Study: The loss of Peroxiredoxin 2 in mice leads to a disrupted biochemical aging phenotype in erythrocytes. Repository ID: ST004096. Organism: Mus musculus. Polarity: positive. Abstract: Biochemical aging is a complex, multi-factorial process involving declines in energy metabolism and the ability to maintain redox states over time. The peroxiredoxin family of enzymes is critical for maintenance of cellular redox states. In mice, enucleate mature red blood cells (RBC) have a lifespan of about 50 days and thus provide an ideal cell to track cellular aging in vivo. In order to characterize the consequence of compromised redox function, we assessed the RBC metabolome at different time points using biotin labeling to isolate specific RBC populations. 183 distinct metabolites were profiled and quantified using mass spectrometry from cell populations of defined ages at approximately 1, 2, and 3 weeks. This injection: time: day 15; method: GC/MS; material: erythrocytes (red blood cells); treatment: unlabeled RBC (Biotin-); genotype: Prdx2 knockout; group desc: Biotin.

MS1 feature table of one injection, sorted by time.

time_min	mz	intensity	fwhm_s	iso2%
6.19	159.1	1.0e5	2	-
6.19	229.1	1.0e5	1	-
6.19	265.0	8.8e4	2	-
6.19	127.0	8.2e4	1	-
6.19	275.2	8.2e4	2	-
6.19	97.1	7.1e4	2	-
6.19	112.3	6.9e4	2	-
6.19	292.0	3.0e5	2	-
6.19	220.2	3.0e5	1	-
6.19	129.1	2.8e5	1	-
6.19	87.1	2.8e5	1	-
6.19	112.9	2.7e5	2	-
6.19	203.1	2.6e5	1	-
6.19	56.1	2.6e5	1	-
6.19	290.9	2.5e5	2	-
6.19	280.7	2.5e5	1	-
6.19	69.0	2.5e5	2	-
6.19	114.2	2.5e5	2	-
6.19	85.1	2.4e5	1	-
6.19	268.0	2.2e5	1	-
6.19	106.1	2.0e5	1	-
6.19	161.2	2.0e5	1	-
6.19	310.2	1.9e5	2	-
6.19	63.1	1.7e5	1	-
6.19	279.9	1.6e5	2	-
6.19	66.1	1.6e5	1	-
6.19	175.0	1.5e5	1	-
6.19	164.1	1.4e5	1	-
6.19	66.9	1.1e5	1	-
6.19	307.5	1.1e5	1	-
6.19	219.3	1.1e5	2	-
6.19	86.2	1.0e5	1	-
6.19	266.2	1.0e5	2	-
6.19	53.1	9.2e4	1	-
6.19	83.1	8.6e4	1	-
6.19	54.2	7.3e4	2	-
6.19	202.1	7.3e4	2	-
6.19	95.1	7.1e4	1	-
6.19	52.2	6.5e4	1	-
6.19	50.3	6.5e4	1	-
